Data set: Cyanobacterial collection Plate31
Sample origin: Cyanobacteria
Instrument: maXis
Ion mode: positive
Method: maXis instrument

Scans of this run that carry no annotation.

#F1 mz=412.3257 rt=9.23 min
**minor (up to 8%)** 119.077 / 121.066 / 121.094 / 140.962 / 142.084 / 149.133 / 157.021 / 167.031 / 170.996 / 172.120 / 173.134 / 175.103 / 175.899 / 200.026 / 201.171 / 226.218 / 245.164 / 271.255 / 296.249 / 311.284 / 313.123 / 319.235 / 327.230 / 332.275 / 335.260 / 347.199 / 352.216 / 355.991
**moderate (8 to 33%)** 186.989 / 310.222 / 336.252 / 358.018 / 374.297 / 393.355 / 409.232
**major (over 33%)** 412.321

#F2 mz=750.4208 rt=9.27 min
**moderate (8 to 33%)** 117.010 / 164.066 / 173.094 / 188.136 / 205.145 / 238.160 / 249.175 / 259.163 / 293.886 / 296.266 / 299.174 / 318.242 / 319.240 / 336.248 / 349.223 / 352.235 / 360.292 / 367.128 / 385.234 / 403.165 / 417.789 / 421.311 / 435.295 / 440.199 / 531.203 / 535.400 / 648.494 / 694.348 / 712.315 / 712.383 / 747.453 / 748.488 / 750.421
**major (over 33%)** 709.380 / 710.384 / 711.384

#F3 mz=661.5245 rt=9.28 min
**major (over 33%)** 183.087 / 192.103 / 195.133 / 195.155 / 202.097 / 259.162 / 263.162 / 264.173 / 266.035 / 266.132 / 267.130 / 275.161 / 280.148 / 284.826 / 294.165 / 301.135 / 318.237 / 320.263 / 324.287 / 330.231 / 336.257 / 346.273 / 348.254 / 348.287 / 349.236 / 349.293 / 350.264 / 353.273 / 390.261 / 422.303 / 453.797 / 465.332 / 526.425 / 544.431 / 562.451 / 659.563

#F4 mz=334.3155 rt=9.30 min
**major (over 33%)** 97.043 / 104.950 / 125.097 / 126.909 / 156.131 / 163.142 / 184.168 / 190.208 / 194.048 / 208.189 / 209.100 / 216.855 / 224.196 / 228.119 / 237.218 / 238.141 / 252.181 / 270.927 / 292.271 / 298.981 / 308.159 / 319.302 / 324.246

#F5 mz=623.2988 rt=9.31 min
**minor (up to 8%)** 256.264 / 296.259 / 297.255 / 308.265 / 314.332 / 343.236 / 407.226 / 421.238 / 422.245 / 433.244 / 475.221 / 476.217 / 477.240 / 479.230 / 486.201 / 486.229 / 501.220 / 503.230 / 515.243 / 530.421 / 531.428 / 536.257 / 564.263 / 574.254 / 575.248 / 577.293 / 603.515 / 605.272 / 606.281
**moderate (8 to 33%)** 313.331 / 545.254 / 546.258 / 573.253
**major (over 33%)** 312.326

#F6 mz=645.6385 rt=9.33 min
**minor (up to 8%)** 136.073 / 179.120 / 241.302 / 261.176 / 263.125 / 264.153 / 278.180 / 279.255 / 293.118 / 303.155 / 312.332 / 318.243 / 332.292 / 335.240 / 336.315 / 338.265 / 349.289 / 367.226 / 375.248 / 448.289 / 478.348 / 518.391 / 537.227 / 570.360 / 585.227 / 626.441 / 643.111
**moderate (8 to 33%)** 182.078 / 221.146 / 222.111 / 296.258 / 335.311 / 337.255 / 446.289
**major (over 33%)** 334.306 / 336.251

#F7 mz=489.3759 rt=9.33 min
**moderate (8 to 33%)** 147.078 / 153.074 / 153.097 / 161.100 / 162.867 / 173.133 / 176.107 / 203.824 / 204.142 / 217.177 / 218.105 / 219.126 / 219.167 / 245.192 / 246.151 / 251.051 / 252.902 / 264.175 / 281.023 / 289.707 / 318.241 / 319.234 / 335.320 / 339.737 / 351.666 / 353.744 / 362.186 / 417.182 / 446.257 / 448.336 / 474.302 / 486.261 / 486.467
**major (over 33%)** 316.222 / 486.391 / 487.393

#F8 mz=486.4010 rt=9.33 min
**major (over 33%)** 129.066 / 137.080 / 149.066 / 151.095 / 162.085 / 164.067 / 172.113 / 179.086 / 180.995 / 192.095 / 195.111 / 199.255 / 222.233 / 243.228 / 246.145 / 260.080 / 260.171 / 260.735 / 282.142 / 292.267 / 316.225 / 331.265 / 348.300 / 354.209 / 354.913 / 355.228 / 365.147 / 397.283 / 401.156 / 420.469 / 427.234 / 452.268 / 456.347 / 483.319 / 483.356 / 484.341

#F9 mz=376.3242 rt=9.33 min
**minor (up to 8%)** 129.891 / 134.088 / 153.867 / 157.100 / 160.075 / 162.133 / 166.069 / 184.980 / 186.110 / 196.102 / 222.201 / 240.157 / 246.062 / 256.125 / 272.157 / 274.150 / 304.293 / 312.172 / 325.265 / 335.167 / 335.314 / 336.166 / 337.177 / 339.227 / 357.215
**moderate (8 to 33%)** 117.087 / 119.083 / 195.175 / 317.276 / 331.214 / 336.246 / 352.215 / 358.228 / 374.248
**major (over 33%)** 334.306 / 376.320

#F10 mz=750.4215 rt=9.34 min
**minor (up to 8%)** 99.081 / 130.099 / 160.113 / 254.195 / 325.200 / 326.889 / 332.252 / 364.272 / 475.178 / 535.373 / 695.356
**moderate (8 to 33%)** 104.887 / 150.936 / 226.958 / 253.177 / 296.251 / 299.195 / 306.899 / 311.231 / 320.256 / 335.254 / 337.257 / 341.187 / 350.270 / 404.792 / 440.315 / 456.340 / 480.843 / 589.270 / 693.351 / 712.382 / 713.099 / 748.459
**major (over 33%)** 709.379 / 710.380 / 711.384

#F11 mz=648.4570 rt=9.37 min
**minor (up to 8%)** 122.054 / 137.080 / 173.092 / 200.172 / 221.153 / 265.158 / 267.181 / 278.255 / 299.171 / 304.145 / 315.201 / 318.237 / 321.224 / 335.306 / 338.256 / 362.325 / 370.212 / 374.265 / 413.364 / 442.308 / 457.304 / 486.363 / 516.349 / 536.312 / 564.338 / 568.378 / 576.387 / 613.494 / 645.256
**moderate (8 to 33%)** 296.254 / 297.260 / 475.311 / 645.439 / 646.432
**major (over 33%)** 336.252 / 337.249

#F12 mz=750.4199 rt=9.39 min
**minor (up to 8%)** 95.034 / 159.037 / 357.203 / 441.318 / 458.227 / 487.590 / 510.314 / 587.390 / 691.357
**moderate (8 to 33%)** 110.027 / 136.077 / 155.103 / 182.073 / 196.093 / 243.094 / 264.184 / 296.255 / 298.275 / 336.250 / 349.255 / 350.248 / 388.285 / 434.322 / 435.326 / 440.297 / 462.687 / 636.038 / 677.473 / 712.394 / 717.958 / 743.343 / 746.429 / 747.217
**major (over 33%)** 709.378 / 710.385 / 711.377
